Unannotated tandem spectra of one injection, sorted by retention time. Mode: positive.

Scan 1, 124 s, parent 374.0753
[
163.039 = 999
135.044 = 253
273.029 = 220
145.030 = 137
117.034 = 120
164.041 = 100
215.052 = 80
255.014 = 75
179.023 = 70
203.024 = 60
161.011 = 54
143.003 = 50
231.008 = 49
323.045 = 46
124.989 = 45
185.019 = 37
187.025 = 37
189.013 = 37
291.036 = 37
89.038 = 36
]

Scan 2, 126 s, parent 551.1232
[
163.039 = 999
429.072 = 178
411.059 = 144
273.030 = 82
164.043 = 78
387.061 = 78
405.074 = 53
430.081 = 46
412.064 = 44
249.031 = 41
393.046 = 40
231.021 = 40
135.043 = 38
374.072 = 35
213.007 = 34
255.020 = 32
203.022 = 29
145.032 = 28
369.049 = 26
423.092 = 24
165.046 = 23
323.051 = 22
]

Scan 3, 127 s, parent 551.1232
[
163.039 = 999
429.071 = 207
411.059 = 193
164.043 = 81
145.031 = 72
393.051 = 57
135.044 = 53
273.024 = 53
405.077 = 45
374.080 = 44
249.025 = 43
447.079 = 33
423.081 = 32
237.006 = 27
387.055 = 26
430.065 = 24
412.059 = 21
394.060 = 20
231.015 = 19
377.083 = 19
277.017 = 18
293.063 = 17
]

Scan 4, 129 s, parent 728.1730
[
377.084 = 999
163.039 = 281
378.088 = 120
374.076 = 61
585.111 = 41
429.070 = 31
164.044 = 24
551.125 = 22
355.103 = 21
215.053 = 19
359.072 = 16
411.061 = 15
586.120 = 14
551.631 = 14
379.089 = 13
567.102 = 11
375.080 = 10
]

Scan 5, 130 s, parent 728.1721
[
377.085 = 999
163.039 = 290
378.088 = 124
374.076 = 66
585.113 = 36
164.043 = 28
215.054 = 26
551.123 = 23
355.103 = 21
411.061 = 21
359.074 = 20
551.622 = 18
586.120 = 17
429.075 = 13
]

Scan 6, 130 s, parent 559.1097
[
163.038 = 999
409.023 = 233
377.085 = 109
378.993 = 96
410.030 = 84
427.030 = 50
302.988 = 45
391.012 = 44
373.001 = 40
330.994 = 39
]

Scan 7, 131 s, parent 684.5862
[
622.030 = 999
163.038 = 208
411.058 = 103
623.030 = 97
377.072 = 60
429.062 = 58
591.099 = 51
412.055 = 48
]

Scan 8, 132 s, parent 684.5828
[
622.028 = 999
163.040 = 401
411.059 = 154
623.027 = 140
429.069 = 121
405.071 = 58
568.109 = 58
567.093 = 55
]

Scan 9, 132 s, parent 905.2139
[
163.038 = 999
374.077 = 813
551.123 = 522
551.628 = 474
747.141 = 201
585.109 = 199
552.126 = 197
748.149 = 135
164.043 = 123
429.069 = 68
567.105 = 64
375.076 = 57
411.072 = 56
586.124 = 53
570.599 = 50
553.130 = 46
383.085 = 42
552.628 = 41
603.117 = 40
]

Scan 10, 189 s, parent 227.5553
[
147.044 = 999
119.050 = 361
91.056 = 187
203.023 = 110
124.991 = 107
143.001 = 106
189.008 = 99
161.013 = 94
185.013 = 89
148.049 = 85
157.018 = 78
187.028 = 65
170.998 = 61
175.031 = 59
162.016 = 57
152.981 = 56
179.021 = 51
120.049 = 50
]

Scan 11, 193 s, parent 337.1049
[
147.044 = 999
337.105 = 183
119.049 = 136
148.044 = 60
165.057 = 55
]

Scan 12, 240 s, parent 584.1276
[
271.061 = 999
363.038 = 204
345.027 = 192
272.062 = 145
327.019 = 87
471.061 = 80
317.086 = 75
364.040 = 60
237.026 = 59
387.037 = 57
489.072 = 56
293.042 = 49
346.025 = 41
525.090 = 38
287.054 = 35
433.114 = 33
579.059 = 31
501.069 = 28
273.073 = 27
219.017 = 27
369.032 = 21
472.061 = 20
344.976 = 20
87.048 = 20
367.025 = 17
]

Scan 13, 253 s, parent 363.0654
[
271.060 = 999
272.062 = 210
345.022 = 122
219.014 = 121
201.006 = 77
237.023 = 77
116.987 = 76
189.008 = 54
158.995 = 52
153.019 = 47
309.008 = 47
]

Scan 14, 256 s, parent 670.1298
[
271.059 = 999
622.029 = 324
293.043 = 211
272.063 = 160
363.038 = 113
345.030 = 106
603.104 = 79
651.158 = 56
623.035 = 54
645.115 = 50
387.039 = 48
287.054 = 47
629.147 = 44
393.071 = 39
587.136 = 37
652.161 = 37
519.109 = 35
273.067 = 32
359.099 = 31
351.063 = 30
346.033 = 30
294.046 = 29
604.105 = 29
501.067 = 28
549.089 = 27
437.063 = 26
663.118 = 26
621.109 = 26
]

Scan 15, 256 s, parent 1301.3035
[
651.156 = 999
271.060 = 853
652.160 = 335
272.064 = 132
519.114 = 110
653.161 = 78
520.117 = 25
273.065 = 20
565.156 = 19
654.166 = 15
]

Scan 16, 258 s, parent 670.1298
[
622.030 = 999
623.033 = 211
287.054 = 127
271.061 = 107
293.041 = 86
540.003 = 66
288.055 = 48
624.036 = 34
]

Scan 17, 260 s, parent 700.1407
[
301.070 = 999
323.052 = 577
302.073 = 180
617.147 = 160
393.052 = 147
681.165 = 103
501.068 = 90
403.080 = 75
317.066 = 72
375.043 = 66
659.162 = 59
359.093 = 59
549.119 = 52
417.048 = 50
633.108 = 48
531.080 = 47
437.060 = 46
324.058 = 44
651.119 = 43
675.133 = 42
685.136 = 39
303.076 = 37
682.181 = 34
385.070 = 32
660.164 = 32
418.053 = 30
618.155 = 27
394.051 = 26
]

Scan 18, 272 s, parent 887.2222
[
301.071 = 999
207.065 = 383
302.073 = 183
549.125 = 149
321.098 = 58
167.034 = 44
887.213 = 40
303.081 = 38
208.069 = 36
175.039 = 35
550.126 = 32
275.091 = 30
322.102 = 30
339.112 = 29
463.121 = 24
681.166 = 18
97.028 = 17
147.044 = 14
207.023 = 14
622.031 = 12
304.084 = 11
]

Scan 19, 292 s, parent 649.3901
[
469.331 = 999
451.320 = 742
487.342 = 739
470.334 = 451
452.324 = 265
337.104 = 211
488.341 = 208
271.060 = 192
439.320 = 149
245.155 = 105
433.309 = 104
649.397 = 92
471.337 = 56
338.108 = 54
411.284 = 48
440.328 = 48
489.346 = 47
434.313 = 43
303.196 = 41
453.327 = 33
187.151 = 27
145.051 = 27
173.133 = 26
415.303 = 26
135.116 = 25
269.186 = 25
622.025 = 25
159.119 = 24
]

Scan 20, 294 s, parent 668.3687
[
487.340 = 999
622.029 = 993
488.346 = 328
287.054 = 233
668.369 = 155
623.029 = 145
469.341 = 142
486.328 = 99
451.311 = 77
288.060 = 73
489.354 = 68
353.679 = 55
540.010 = 50
587.840 = 50
145.052 = 49
587.337 = 48
586.323 = 43
]

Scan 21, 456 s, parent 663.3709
[
663.373 = 999
385.145 = 185
184.072 = 86
622.029 = 84
287.056 = 79
519.291 = 60
337.114 = 54
386.146 = 46
520.304 = 42
]

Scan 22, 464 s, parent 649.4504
[
649.449 = 999
337.104 = 343
338.110 = 90
271.056 = 82
]

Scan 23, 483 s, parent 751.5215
[
751.518 = 999
577.514 = 126
578.523 = 116
579.525 = 59
313.281 = 52
580.534 = 51
]

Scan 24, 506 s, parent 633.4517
[
633.456 = 999
244.153 = 25
506.380 = 25
245.159 = 21
181.122 = 20
]

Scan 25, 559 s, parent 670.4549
[
670.455 = 999
287.057 = 115
668.408 = 98
575.505 = 93
667.404 = 84
]

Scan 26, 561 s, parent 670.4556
[
670.458 = 999
575.503 = 142
667.402 = 142
287.051 = 71
573.479 = 55
293.042 = 54
]

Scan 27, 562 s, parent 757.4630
[
277.181 = 999
613.448 = 929
184.073 = 688
614.450 = 422
249.185 = 233
137.060 = 204
278.182 = 162
337.275 = 121
351.218 = 114
615.459 = 111
631.447 = 91
231.174 = 76
575.501 = 65
203.178 = 61
573.484 = 53
295.189 = 50
250.188 = 39
111.043 = 35
632.466 = 34
755.450 = 33
241.160 = 31
193.124 = 31
161.097 = 30
574.494 = 28
338.275 = 27
629.543 = 25
135.118 = 24
279.185 = 24
]

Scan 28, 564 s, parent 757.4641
[
184.073 = 999
613.446 = 904
277.180 = 887
614.452 = 374
137.059 = 221
278.184 = 140
337.274 = 126
351.219 = 123
249.185 = 111
231.173 = 95
631.452 = 81
295.188 = 77
615.449 = 72
573.490 = 67
755.454 = 53
123.118 = 47
575.499 = 45
185.077 = 42
138.067 = 38
613.363 = 36
203.177 = 35
124.999 = 32
183.040 = 30
576.504 = 30
263.236 = 28
279.193 = 26
241.158 = 26
250.184 = 26
]

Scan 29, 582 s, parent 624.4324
[
622.029 = 999
621.307 = 365
622.311 = 199
540.006 = 91
561.285 = 85
477.989 = 39
562.289 = 39
558.015 = 35
497.419 = 28
475.993 = 24
455.988 = 18
393.970 = 16
415.972 = 14
413.975 = 14
593.279 = 13
541.007 = 12
498.424 = 10
]

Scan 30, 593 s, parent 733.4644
[
589.448 = 999
277.179 = 937
590.450 = 406
137.060 = 281
278.182 = 222
249.185 = 219
313.274 = 189
604.542 = 111
231.176 = 110
607.460 = 102
351.213 = 79
591.455 = 77
295.192 = 68
605.553 = 45
603.535 = 39
111.045 = 37
575.265 = 37
183.043 = 37
607.399 = 35
250.187 = 33
203.180 = 32
123.117 = 27
314.278 = 25
149.098 = 25
179.108 = 23
279.185 = 23
608.464 = 23
421.264 = 21
]

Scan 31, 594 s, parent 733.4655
[
277.180 = 999
589.446 = 805
590.450 = 345
137.060 = 210
249.185 = 188
278.184 = 165
313.274 = 109
183.043 = 86
231.175 = 81
604.539 = 77
607.456 = 72
351.217 = 72
295.189 = 62
591.459 = 62
608.461 = 38
111.044 = 38
175.138 = 35
250.190 = 31
147.117 = 26
203.181 = 24
117.093 = 24
239.234 = 23
135.118 = 23
138.062 = 23
314.276 = 23
123.119 = 23
149.094 = 22
603.530 = 22
]

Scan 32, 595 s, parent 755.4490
[
184.074 = 999
755.449 = 352
629.440 = 284
630.442 = 147
580.538 = 84
631.446 = 40
579.537 = 39
148.998 = 37
581.542 = 33
277.182 = 30
752.529 = 30
647.449 = 25
711.380 = 22
629.557 = 22
585.422 = 18
137.058 = 17
185.078 = 17
278.184 = 17
499.206 = 15
573.496 = 15
712.366 = 15
98.983 = 14
373.201 = 14
613.448 = 14
317.171 = 14
351.217 = 14
186.126 = 13
575.494 = 13
]

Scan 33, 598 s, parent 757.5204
[
184.074 = 999
755.448 = 284
757.518 = 265
629.437 = 255
249.147 = 125
630.444 = 124
585.413 = 122
185.078 = 70
137.060 = 65
586.418 = 61
631.450 = 51
267.161 = 34
632.458 = 27
277.182 = 27
615.461 = 23
335.184 = 22
575.507 = 22
573.483 = 21
351.215 = 21
250.151 = 19
148.995 = 18
499.211 = 16
337.170 = 14
647.446 = 14
203.142 = 14
629.559 = 13
613.430 = 13
186.082 = 13
]

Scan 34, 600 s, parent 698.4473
[
698.452 = 999
575.505 = 660
576.510 = 215
577.512 = 126
262.252 = 82
573.485 = 80
183.043 = 79
313.273 = 74
599.497 = 68
239.234 = 63
121.101 = 62
337.272 = 57
601.524 = 52
263.241 = 50
675.443 = 47
87.043 = 39
675.950 = 39
600.493 = 36
155.013 = 35
81.072 = 34
574.495 = 33
676.457 = 31
137.132 = 30
602.524 = 28
603.544 = 28
95.086 = 28
245.226 = 27
384.331 = 27
]

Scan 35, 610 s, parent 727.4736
[
727.473 = 999
599.503 = 913
601.516 = 767
603.532 = 589
600.507 = 446
602.524 = 373
148.997 = 355
725.503 = 217
724.498 = 179
337.275 = 172
604.537 = 152
263.238 = 146
622.028 = 145
183.042 = 123
339.288 = 103
265.251 = 102
577.520 = 102
552.509 = 90
95.086 = 80
123.118 = 77
598.495 = 74
704.971 = 72
151.150 = 70
576.509 = 66
161.132 = 60
149.135 = 55
264.242 = 54
109.099 = 51
]

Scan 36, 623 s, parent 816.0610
[
816.063 = 999
184.074 = 483
814.541 = 195
687.632 = 114
631.570 = 50
688.625 = 48
673.618 = 39
812.602 = 39
337.108 = 36
563.374 = 35
632.575 = 30
337.275 = 26
389.255 = 26
]

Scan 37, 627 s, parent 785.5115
[
785.513 = 999
184.073 = 772
659.602 = 52
660.601 = 31
603.534 = 30
762.513 = 28
664.633 = 28
763.013 = 25
124.999 = 24
601.523 = 24
599.504 = 22
417.247 = 21
185.076 = 18
121.103 = 18
707.455 = 16
198.971 = 15
657.475 = 15
611.431 = 14
783.455 = 13
157.118 = 13
293.213 = 13
649.411 = 13
]

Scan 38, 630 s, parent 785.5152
[
184.073 = 999
785.515 = 926
659.596 = 90
185.074 = 61
601.520 = 49
660.610 = 43
603.537 = 43
664.619 = 42
599.506 = 37
591.377 = 35
183.043 = 35
763.015 = 28
339.161 = 28
533.332 = 28
604.537 = 26
765.511 = 25
762.522 = 25
200.113 = 24
600.506 = 23
397.370 = 23
115.964 = 23
602.524 = 22
417.245 = 21
]

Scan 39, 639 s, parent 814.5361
[
814.534 = 999
184.073 = 112
687.628 = 66
812.610 = 34
688.630 = 30
533.329 = 24
791.533 = 24
792.028 = 19
649.417 = 19
707.466 = 19
765.497 = 19
417.240 = 17
631.577 = 17
575.504 = 16
]

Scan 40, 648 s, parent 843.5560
[
843.555 = 999
649.418 = 33
475.288 = 24
533.329 = 22
417.245 = 20
765.497 = 19
157.123 = 19
200.121 = 19
820.549 = 17
841.587 = 17
359.201 = 16
87.046 = 16
369.128 = 16
415.165 = 14
591.378 = 13
99.081 = 12
261.172 = 12
707.438 = 12
258.164 = 11
534.337 = 11
]

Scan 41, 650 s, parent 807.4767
[
681.469 = 999
807.478 = 939
682.475 = 373
699.490 = 98
683.476 = 98
148.998 = 92
803.565 = 44
804.555 = 41
681.570 = 41
635.447 = 36
684.493 = 33
761.428 = 33
527.241 = 33
577.517 = 30
363.215 = 30
683.594 = 30
599.504 = 29
439.229 = 29
700.487 = 29
277.180 = 28
684.606 = 28
]

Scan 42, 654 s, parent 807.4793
[
807.476 = 999
681.470 = 957
682.478 = 409
683.476 = 139
148.998 = 92
699.484 = 65
277.178 = 57
681.592 = 56
597.475 = 54
467.252 = 47
700.482 = 44
527.236 = 38
363.213 = 37
]

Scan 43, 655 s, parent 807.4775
[
807.481 = 999
681.470 = 953
682.470 = 448
683.478 = 149
148.999 = 82
699.476 = 81
700.487 = 60
681.582 = 58
467.260 = 45
598.504 = 41
278.184 = 40
635.429 = 40
597.495 = 40
527.238 = 39
]

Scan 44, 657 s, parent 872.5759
[
872.579 = 999
87.045 = 35
200.121 = 32
533.330 = 32
649.418 = 30
870.098 = 22
591.366 = 21
475.289 = 20
849.568 = 20
850.071 = 19
765.501 = 19
650.424 = 18
870.591 = 18
203.130 = 17
869.565 = 17
707.453 = 16
823.539 = 15
476.295 = 14
417.243 = 13
599.516 = 12
613.448 = 12
]

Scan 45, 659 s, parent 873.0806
[
873.076 = 999
475.290 = 40
649.414 = 39
591.370 = 26
707.446 = 26
871.563 = 23
870.602 = 23
87.044 = 21
851.070 = 18
229.140 = 16
592.372 = 15
765.501 = 15
]

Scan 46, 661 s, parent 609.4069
[
609.412 = 999
324.292 = 64
]

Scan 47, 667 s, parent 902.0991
[
902.098 = 999
475.284 = 34
707.446 = 29
649.413 = 29
765.495 = 27
878.584 = 26
823.538 = 26
899.625 = 24
87.044 = 23
591.365 = 23
417.240 = 20
879.094 = 20
881.585 = 16
533.331 = 16
200.120 = 16
]

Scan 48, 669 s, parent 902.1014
[
902.099 = 999
707.448 = 47
475.288 = 31
533.323 = 31
649.416 = 25
417.240 = 20
591.369 = 18
899.119 = 18
899.623 = 17
823.533 = 17
881.591 = 16
418.252 = 16
765.500 = 14
592.373 = 14
]

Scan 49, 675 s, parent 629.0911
[
629.094 = 999
389.261 = 37
621.434 = 36
]

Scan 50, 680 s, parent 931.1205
[
931.121 = 999
707.448 = 44
928.642 = 42
157.123 = 28
533.331 = 27
591.381 = 26
765.490 = 25
417.249 = 24
649.424 = 23
475.290 = 22
928.134 = 20
87.044 = 18
175.131 = 18
]

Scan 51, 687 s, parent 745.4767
[
148.998 = 999
619.467 = 743
745.473 = 644
620.474 = 347
597.488 = 190
621.480 = 155
467.254 = 144
465.229 = 105
623.502 = 103
598.501 = 99
599.505 = 93
167.010 = 80
195.000 = 74
622.478 = 68
123.118 = 50
]

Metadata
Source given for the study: food metagenome
Instrument: maXis
Study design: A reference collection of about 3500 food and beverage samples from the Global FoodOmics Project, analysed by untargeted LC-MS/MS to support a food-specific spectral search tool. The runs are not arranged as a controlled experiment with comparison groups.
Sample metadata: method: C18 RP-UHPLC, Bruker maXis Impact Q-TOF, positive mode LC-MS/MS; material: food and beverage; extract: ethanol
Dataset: Global Foodomics dataset 3500
Keywords: food
MassIVE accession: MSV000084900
